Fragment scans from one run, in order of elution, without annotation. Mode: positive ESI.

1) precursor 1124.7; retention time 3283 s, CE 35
864.5 = 2.2
995.6 = 7.4
1038.6 = 4.4
1066.0 = 25.6
1066.6 = 100.0
1067.7 = 2.7
1096.6 = 3.7
1106.6 = 31.8

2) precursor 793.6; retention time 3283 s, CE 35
250.0 = 7.4
289.2 = 4.4
314.5 = 11.4
332.9 = 11.0
334.4 = 6.8
336.1 = 9.1
342.1 = 7.2
354.3 = 7.7
367.3 = 4.5
389.5 = 6.3
406.0 = 5.7
472.4 = 17.7
486.1 = 5.3
489.6 = 10.7
503.6 = 5.8
505.8 = 6.7
515.3 = 9.6
519.1 = 14.4
521.3 = 9.4
553.6 = 4.7
558.3 = 6.8
573.5 = 4.3
595.9 = 8.4
609.5 = 5.0
613.9 = 73.1
614.6 = 100.0
695.2 = 4.5
697.9 = 20.3
705.1 = 11.3
722.8 = 14.4
725.4 = 5.2
733.3 = 9.6
747.7 = 8.7
758.4 = 7.0
774.5 = 8.2
775.5 = 20.6

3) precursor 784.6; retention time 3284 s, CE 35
317.2 = 8.6
319.2 = 31.5
359.0 = 25.9
392.4 = 11.5
427.2 = 14.1
450.4 = 11.2
474.4 = 15.4
475.2 = 21.9
492.2 = 11.5
493.3 = 20.0
502.3 = 100.0
504.4 = 91.7
505.2 = 8.9
506.4 = 15.0
520.2 = 66.1
522.3 = 42.9
525.2 = 9.5
535.1 = 26.6
548.3 = 36.4
553.1 = 10.9
553.8 = 50.9
589.7 = 20.7
592.7 = 14.0
601.2 = 8.4
643.3 = 29.6
654.5 = 13.3
668.2 = 8.7
671.4 = 26.1
672.6 = 38.6
673.5 = 11.7
686.4 = 30.6
704.8 = 14.3
736.1 = 21.9
738.0 = 28.8
738.7 = 17.0
764.1 = 14.0

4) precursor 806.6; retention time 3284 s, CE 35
243.3 = 2.6
259.3 = 2.3
260.9 = 2.3
315.1 = 2.3
317.4 = 4.5
333.3 = 10.1
335.3 = 48.6
337.3 = 13.4
351.4 = 3.4
355.2 = 2.6
383.2 = 2.3
437.4 = 2.3
471.3 = 2.2
489.4 = 2.4
497.0 = 2.3
503.4 = 3.3
515.4 = 2.1
521.5 = 6.9
529.5 = 3.3
531.2 = 2.5
539.4 = 8.6
543.4 = 5.5
548.0 = 21.0
559.4 = 2.1
577.5 = 2.0
595.3 = 37.4
613.4 = 100.0
623.6 = 2.1
747.3 = 2.7
759.5 = 2.2
789.2 = 2.7

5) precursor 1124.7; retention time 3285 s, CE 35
864.4 = 2.1
995.7 = 4.8
1038.7 = 3.7
1066.6 = 100.0
1067.5 = 2.8
1096.6 = 3.5
1106.6 = 24.5

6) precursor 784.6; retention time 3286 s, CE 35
247.2 = 14.1
263.3 = 13.6
307.6 = 30.7
387.6 = 13.7
426.1 = 13.7
493.2 = 36.4
502.3 = 79.3
503.3 = 28.1
504.5 = 43.6
505.6 = 29.2
511.4 = 19.7
517.8 = 16.1
519.3 = 42.6
520.4 = 64.3
522.4 = 32.9
524.3 = 25.7
528.6 = 27.2
529.5 = 15.7
531.5 = 23.2
554.1 = 55.9
574.6 = 17.3
596.6 = 12.2
601.6 = 12.1
611.0 = 8.6
643.6 = 36.3
670.6 = 25.9
671.5 = 100.0
674.7 = 18.6
686.2 = 37.8
696.7 = 54.3
735.4 = 18.6
737.3 = 22.6
738.3 = 19.2
749.6 = 16.5
752.6 = 50.2
766.7 = 34.4

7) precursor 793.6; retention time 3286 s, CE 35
251.3 = 9.9
259.5 = 9.1
276.1 = 8.6
278.1 = 9.4
293.5 = 6.7
317.4 = 6.1
337.4 = 8.9
416.8 = 5.1
422.3 = 5.3
438.4 = 4.9
459.4 = 8.6
463.2 = 11.4
469.3 = 4.9
481.1 = 4.7
487.7 = 5.8
502.3 = 4.5
508.4 = 8.7
523.6 = 6.1
526.4 = 13.5
540.7 = 20.0
542.3 = 10.0
568.6 = 12.1
586.4 = 6.8
591.5 = 8.4
596.3 = 39.0
614.4 = 100.0
615.0 = 20.4
649.1 = 15.2
676.3 = 13.2
733.6 = 16.8
746.7 = 4.7
748.3 = 9.7
758.1 = 9.6
765.6 = 10.6
774.0 = 16.0
784.9 = 13.6

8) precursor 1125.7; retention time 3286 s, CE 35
995.7 = 2.8
996.7 = 6.7
1039.7 = 4.0
1066.0 = 4.2
1066.8 = 17.7
1067.6 = 100.0
1097.6 = 3.7
1107.6 = 29.8

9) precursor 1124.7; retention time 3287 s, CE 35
995.6 = 6.8
1038.6 = 2.7
1066.5 = 100.0
1096.6 = 3.1
1106.6 = 23.0

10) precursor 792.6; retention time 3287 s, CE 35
240.2 = 6.8
253.3 = 7.0
289.2 = 9.2
311.3 = 8.0
313.3 = 7.4
317.5 = 5.8
333.1 = 8.0
335.3 = 6.4
337.3 = 15.2
355.6 = 8.9
360.8 = 9.7
443.8 = 10.8
446.8 = 8.2
489.6 = 6.2
496.6 = 7.3
505.0 = 6.4
506.2 = 13.2
521.2 = 7.2
531.5 = 11.3
553.8 = 62.1
554.7 = 26.5
557.2 = 21.0
569.1 = 12.6
595.5 = 18.2
613.1 = 80.3
613.7 = 100.0
651.7 = 21.0
732.7 = 37.0
733.6 = 10.4
739.5 = 8.4
742.5 = 9.8
743.3 = 6.6
746.5 = 7.2
757.3 = 11.8
772.2 = 6.5
774.4 = 8.7

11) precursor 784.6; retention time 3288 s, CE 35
319.4 = 9.6
329.6 = 4.2
331.6 = 6.0
333.1 = 14.0
387.3 = 3.9
394.6 = 11.7
411.5 = 17.6
426.2 = 3.4
431.0 = 5.7
433.4 = 3.3
443.7 = 18.0
454.3 = 21.2
475.1 = 23.0
477.2 = 12.4
498.5 = 8.9
502.3 = 89.5
503.8 = 18.7
504.6 = 63.7
520.2 = 14.6
522.4 = 56.0
578.7 = 9.3
593.4 = 10.6
601.4 = 3.9
615.3 = 4.5
626.1 = 20.0
643.4 = 100.0
653.4 = 19.7
654.4 = 7.2
658.2 = 15.4
672.8 = 41.0
681.9 = 12.4
738.6 = 8.3
741.1 = 6.6
765.5 = 25.3
766.6 = 6.0

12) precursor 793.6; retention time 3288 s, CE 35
250.0 = 8.3
311.2 = 5.0
317.3 = 15.6
334.5 = 2.9
338.5 = 7.8
376.4 = 21.0
481.3 = 9.1
503.0 = 7.2
505.9 = 28.7
506.6 = 5.7
523.3 = 6.7
543.2 = 13.2
558.4 = 12.6
593.4 = 10.7
596.1 = 36.6
613.5 = 17.7
614.4 = 100.0
668.0 = 23.4
671.3 = 11.4
680.7 = 32.4
732.8 = 4.8
734.7 = 30.8
747.1 = 5.7
758.3 = 38.6
765.6 = 12.9
775.5 = 10.3

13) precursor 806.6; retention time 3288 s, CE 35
241.3 = 2.4
243.3 = 4.0
259.3 = 5.0
261.3 = 2.1
305.3 = 2.4
317.3 = 3.7
333.2 = 6.4
335.3 = 35.0
337.3 = 11.7
351.4 = 2.5
405.4 = 4.2
473.4 = 2.8
475.2 = 3.4
503.5 = 3.8
517.3 = 2.2
521.4 = 13.8
539.4 = 5.1
543.2 = 4.2
548.3 = 7.6
577.5 = 2.7
595.4 = 34.3
613.5 = 100.0
665.3 = 2.6
667.5 = 2.2
747.4 = 2.3

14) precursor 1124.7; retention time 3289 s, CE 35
995.7 = 5.5
1038.6 = 3.9
1066.5 = 100.0
1096.6 = 4.7
1106.6 = 22.3

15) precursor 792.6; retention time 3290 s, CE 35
229.1 = 7.9
259.4 = 2.2
261.3 = 4.7
265.3 = 2.2
333.2 = 10.3
335.2 = 4.1
337.5 = 8.7
342.7 = 4.1
372.0 = 3.7
411.1 = 3.4
435.3 = 11.0
497.3 = 12.8
503.1 = 5.3
522.0 = 3.6
531.2 = 3.4
539.0 = 2.4
542.4 = 5.2
543.2 = 5.6
553.5 = 19.0
554.1 = 31.5
574.4 = 7.8
583.6 = 4.2
585.7 = 4.3
595.4 = 5.0
613.5 = 100.0
656.3 = 2.8
663.9 = 4.7
673.6 = 4.4
698.8 = 4.6
721.6 = 3.1
732.6 = 9.8
756.9 = 4.4
760.5 = 2.0
769.0 = 4.4
772.1 = 6.4
775.3 = 6.6

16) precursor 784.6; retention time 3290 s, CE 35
317.5 = 21.5
387.2 = 36.5
389.5 = 4.4
475.4 = 20.2
476.2 = 12.6
502.3 = 59.4
504.2 = 100.0
504.8 = 7.3
520.5 = 47.2
522.3 = 61.0
532.5 = 8.6
556.1 = 21.8
597.5 = 34.0
601.1 = 33.4
621.4 = 18.9
626.6 = 9.0
643.9 = 22.9
671.3 = 15.3
674.3 = 12.7
692.2 = 21.1
708.4 = 10.7
727.4 = 24.5
736.6 = 10.3
738.4 = 16.6
740.7 = 27.8
742.6 = 27.9
752.6 = 33.5
755.7 = 14.9
766.5 = 8.3

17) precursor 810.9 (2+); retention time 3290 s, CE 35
308.1 = 2.1
519.2 = 8.1
533.4 = 7.9
665.8 = 12.1
666.6 = 5.0
680.0 = 52.9
681.0 = 5.4
722.4 = 12.2
723.1 = 4.3
728.2 = 3.9
736.6 = 100.0
737.5 = 8.3
779.7 = 2.3
787.9 = 8.3
788.6 = 10.4
792.8 = 3.9
793.5 = 4.3
794.3 = 2.3
801.4 = 2.7
994.5 = 3.1
1065.4 = 6.5
1066.4 = 4.9
1164.5 = 16.4
1165.6 = 10.7
1221.7 = 5.6
1222.6 = 3.7

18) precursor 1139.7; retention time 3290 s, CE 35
1010.5 = 4.0
1053.6 = 2.3
1081.6 = 100.0
1111.6 = 3.0
1121.6 = 38.8

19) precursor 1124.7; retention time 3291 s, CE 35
864.5 = 2.1
995.6 = 5.8
1038.7 = 3.3
1066.5 = 100.0
1096.6 = 3.2
1106.6 = 24.7

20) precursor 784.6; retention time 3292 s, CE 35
261.2 = 6.1
316.5 = 9.1
350.5 = 5.6
365.2 = 6.2
439.1 = 18.6
449.5 = 6.1
461.4 = 30.8
462.3 = 37.5
474.1 = 13.0
489.1 = 8.1
493.5 = 6.8
502.3 = 66.9
504.3 = 52.0
520.5 = 61.2
522.5 = 10.5
534.4 = 7.6
549.8 = 8.7
553.4 = 100.0
554.3 = 11.1
558.4 = 8.0
588.0 = 43.1
591.3 = 8.2
603.3 = 6.3
615.9 = 6.8
627.9 = 9.1
630.7 = 8.5
643.5 = 60.0
654.4 = 24.0
672.4 = 8.1
692.6 = 22.5
695.5 = 9.5
724.0 = 9.6
726.3 = 15.9
738.4 = 71.8
740.4 = 6.2
765.6 = 26.4

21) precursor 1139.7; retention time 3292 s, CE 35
1010.5 = 4.0
1053.5 = 3.3
1081.6 = 100.0
1111.6 = 3.0
1121.6 = 41.3

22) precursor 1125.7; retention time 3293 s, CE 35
995.7 = 2.5
996.6 = 6.1
1039.5 = 5.2
1066.8 = 21.3
1067.6 = 100.0
1097.6 = 4.6
1107.6 = 31.5

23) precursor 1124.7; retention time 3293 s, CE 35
995.6 = 6.0
1038.6 = 3.3
1066.6 = 100.0
1096.8 = 2.9
1106.6 = 25.4

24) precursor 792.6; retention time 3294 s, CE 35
268.1 = 2.1
333.5 = 2.3
385.4 = 3.9
394.3 = 2.7
429.1 = 2.2
458.4 = 2.1
461.5 = 2.8
475.3 = 6.1
477.3 = 4.2
479.4 = 7.0
480.6 = 3.2
483.8 = 8.1
497.5 = 3.7
519.5 = 4.0
529.3 = 4.2
539.5 = 3.1
553.4 = 41.7
554.4 = 100.0
557.2 = 3.9
585.7 = 7.8
595.4 = 6.6
609.2 = 10.4
613.4 = 91.0
648.1 = 4.3
650.0 = 11.6
662.3 = 2.7
675.4 = 4.0
697.2 = 2.8
702.5 = 4.3
710.1 = 3.6
732.7 = 4.0
757.4 = 24.6
769.4 = 10.7

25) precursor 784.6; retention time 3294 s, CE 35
267.8 = 12.5
323.4 = 37.3
387.4 = 42.1
392.3 = 19.1
427.4 = 13.3
438.3 = 13.4
445.2 = 22.0
446.3 = 30.9
467.2 = 15.1
484.9 = 30.9
502.3 = 61.8
503.3 = 26.2
504.3 = 39.7
505.3 = 19.2
520.2 = 100.0
522.3 = 98.8
525.2 = 23.9
529.1 = 21.8
539.8 = 36.8
559.3 = 35.2
575.6 = 35.7
576.7 = 14.4
610.6 = 25.7
623.4 = 24.5
626.4 = 31.9
643.6 = 52.4
655.8 = 14.0
666.8 = 15.4
671.6 = 17.8
686.9 = 36.2
737.6 = 32.2
738.6 = 34.8
740.3 = 20.7
742.0 = 28.7
763.6 = 47.3
766.5 = 47.5

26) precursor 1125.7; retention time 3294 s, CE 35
996.6 = 6.7
1039.1 = 2.5
1039.8 = 2.4
1066.0 = 3.7
1066.9 = 12.4
1067.6 = 100.0
1097.8 = 3.5
1107.6 = 26.5

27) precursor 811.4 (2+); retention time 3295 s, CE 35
308.2 = 3.0
456.2 = 2.5
519.3 = 11.3
533.2 = 19.6
666.3 = 14.8
680.2 = 50.8
681.0 = 19.9
722.7 = 15.6
723.4 = 6.1
728.0 = 7.2
736.8 = 100.0
737.5 = 35.2
788.5 = 24.0
793.5 = 10.6
794.6 = 2.6
801.9 = 2.5
995.4 = 3.6
1065.4 = 5.1
1066.4 = 7.4
1067.4 = 2.4
1164.5 = 8.7
1165.5 = 19.8
1166.6 = 11.5
1221.5 = 2.2
1222.6 = 9.1
1223.6 = 3.2
1359.6 = 2.0

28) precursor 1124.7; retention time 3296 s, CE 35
995.7 = 6.7
1038.7 = 3.8
1066.6 = 100.0
1067.6 = 2.3
1096.6 = 3.3
1106.6 = 23.5

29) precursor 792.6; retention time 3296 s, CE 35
287.1 = 6.2
305.4 = 3.5
307.2 = 2.5
321.4 = 2.1
329.8 = 3.5
333.1 = 5.9
339.4 = 2.2
355.2 = 2.4
371.2 = 5.4
385.4 = 2.6
395.5 = 3.9
421.2 = 2.5
470.9 = 4.0
489.3 = 4.8
496.9 = 4.1
502.4 = 6.3
541.1 = 2.7
553.4 = 25.5
554.2 = 53.2
585.4 = 12.8
595.4 = 18.3
613.5 = 100.0
615.5 = 5.6
649.3 = 2.3
676.8 = 9.0
721.2 = 5.4
729.6 = 5.3
731.7 = 2.2
732.8 = 8.0
733.5 = 13.4
746.9 = 3.9
757.3 = 2.7
761.3 = 3.2
772.3 = 2.4
774.9 = 3.4
783.9 = 6.2

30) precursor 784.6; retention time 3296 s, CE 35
231.0 = 6.4
260.3 = 8.9
262.6 = 9.7
454.1 = 9.5
461.3 = 16.3
500.1 = 11.1
502.4 = 100.0
503.4 = 43.0
505.4 = 28.3
506.9 = 13.4
516.2 = 13.0
520.4 = 49.4
522.1 = 36.1
522.9 = 8.3
530.3 = 19.2
553.4 = 42.2
556.5 = 5.7
562.2 = 8.7
580.6 = 16.4
603.5 = 33.6
643.5 = 40.3
654.4 = 22.4
671.4 = 8.8
672.4 = 36.0
675.4 = 11.0
681.4 = 24.3
700.3 = 18.6
701.8 = 6.6
726.6 = 5.4
728.1 = 19.0
736.8 = 6.0
738.1 = 72.3
738.7 = 22.7
748.5 = 24.0
765.3 = 40.3
767.6 = 6.3

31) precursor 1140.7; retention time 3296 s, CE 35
1011.6 = 3.3
1082.5 = 100.0
1122.5 = 38.0

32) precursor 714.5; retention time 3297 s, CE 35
229.2 = 5.4
251.1 = 4.0
278.0 = 4.3
302.3 = 4.6
317.3 = 22.9
333.2 = 10.5
392.1 = 16.0
393.2 = 78.6
407.4 = 22.6
414.7 = 26.3
439.2 = 4.0
459.4 = 27.6
460.2 = 9.1
464.4 = 22.3
474.4 = 13.0
487.2 = 12.1
497.3 = 13.6
512.5 = 5.0
534.8 = 9.0
535.6 = 10.9
549.2 = 25.3
550.2 = 10.6
573.4 = 8.2
602.6 = 8.8
624.7 = 7.0
647.3 = 4.0
652.4 = 5.7
653.5 = 8.4
668.6 = 16.7
672.3 = 16.1
686.1 = 3.8
695.8 = 12.2
696.5 = 48.3
698.4 = 100.0
706.0 = 18.5
708.8 = 6.2

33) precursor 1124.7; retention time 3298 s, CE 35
995.7 = 6.0
1038.7 = 2.8
1066.5 = 100.0
1096.6 = 3.8
1106.6 = 25.0

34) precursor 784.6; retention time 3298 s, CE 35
287.1 = 27.5
310.3 = 11.6
352.0 = 7.9
366.6 = 10.3
385.3 = 18.7
387.6 = 18.2
454.4 = 13.8
470.8 = 29.2
489.0 = 12.4
493.3 = 16.3
502.3 = 35.5
504.2 = 47.3
519.6 = 22.8
520.4 = 82.4
522.2 = 100.0
537.1 = 11.5
553.5 = 63.5
567.2 = 21.5
572.2 = 18.3
585.4 = 15.8
601.7 = 28.9
616.4 = 22.0
643.3 = 29.3
645.9 = 10.1
671.2 = 11.1
685.7 = 22.1
686.5 = 38.8
711.2 = 37.5
712.8 = 41.7
717.4 = 13.8
727.3 = 23.2
737.4 = 53.0
738.6 = 45.6
741.1 = 34.4
756.5 = 10.4
780.3 = 11.0

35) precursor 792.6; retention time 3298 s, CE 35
253.3 = 2.0
332.2 = 5.0
333.3 = 2.8
335.4 = 6.6
349.4 = 4.1
353.3 = 2.0
378.0 = 3.7
417.4 = 2.4
435.3 = 4.7
459.3 = 3.1
470.3 = 3.3
471.6 = 8.4
491.4 = 7.2
503.1 = 6.0
553.8 = 100.0
567.5 = 3.6
595.3 = 5.0
597.4 = 3.9
609.4 = 2.4
613.5 = 27.3
631.6 = 6.1
653.4 = 4.5
662.5 = 3.0
702.0 = 4.2
729.3 = 4.4
732.3 = 7.4
733.3 = 6.4
733.9 = 2.3
746.0 = 8.6
757.3 = 6.3
772.6 = 8.7

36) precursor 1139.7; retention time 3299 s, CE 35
1010.5 = 3.5
1053.5 = 3.4
1081.6 = 100.0
1111.7 = 2.7
1121.6 = 41.1

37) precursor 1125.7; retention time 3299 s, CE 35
996.6 = 5.5
1039.7 = 3.5
1067.5 = 100.0
1097.6 = 3.9
1107.6 = 24.4

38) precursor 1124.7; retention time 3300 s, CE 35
995.7 = 5.4
1038.6 = 3.3
1066.5 = 100.0
1096.7 = 4.0
1106.6 = 22.5

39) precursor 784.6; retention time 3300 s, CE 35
292.6 = 23.0
309.1 = 16.2
323.0 = 8.3
335.2 = 20.0
339.3 = 16.4
369.3 = 12.4
387.1 = 27.8
429.9 = 41.1
443.4 = 6.5
453.0 = 6.5
462.6 = 20.0
502.5 = 53.8
503.3 = 11.9
504.3 = 100.0
512.5 = 41.5
520.3 = 82.0
535.4 = 11.4
536.3 = 24.6
553.3 = 23.0
576.3 = 14.0
577.4 = 46.7
601.5 = 33.3
640.8 = 23.1
643.5 = 30.1
654.2 = 29.9
671.4 = 23.1
675.0 = 12.4
721.5 = 19.6
737.1 = 10.1
738.4 = 90.9
747.8 = 33.9
750.4 = 70.2
751.9 = 9.3
753.0 = 6.4
765.7 = 23.2
766.8 = 8.9

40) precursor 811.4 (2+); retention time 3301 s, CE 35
308.1 = 3.1
519.4 = 5.1
533.3 = 5.8
553.3 = 2.3
555.3 = 2.2
666.3 = 15.5
667.0 = 6.1
680.2 = 60.4
681.0 = 15.3
722.9 = 16.3
728.1 = 6.9
729.0 = 2.5
736.8 = 100.0
737.4 = 31.4
738.0 = 6.6
780.1 = 3.2
788.5 = 24.0
793.5 = 8.5
794.5 = 2.7
801.9 = 3.3
995.5 = 3.7
1065.5 = 5.3
1066.5 = 5.1
1067.6 = 2.9
1164.4 = 9.9
1165.5 = 19.4
1166.6 = 6.0
1221.6 = 5.1
1222.6 = 10.0
1223.5 = 3.2

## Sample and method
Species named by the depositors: Spinacia oleracea
Mass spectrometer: LTQ-FT (Thermo Fisher Scientific)
This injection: tissue: leaf; cultivar: Kurohaminstarland; organism: Spinacia oleracea
Study: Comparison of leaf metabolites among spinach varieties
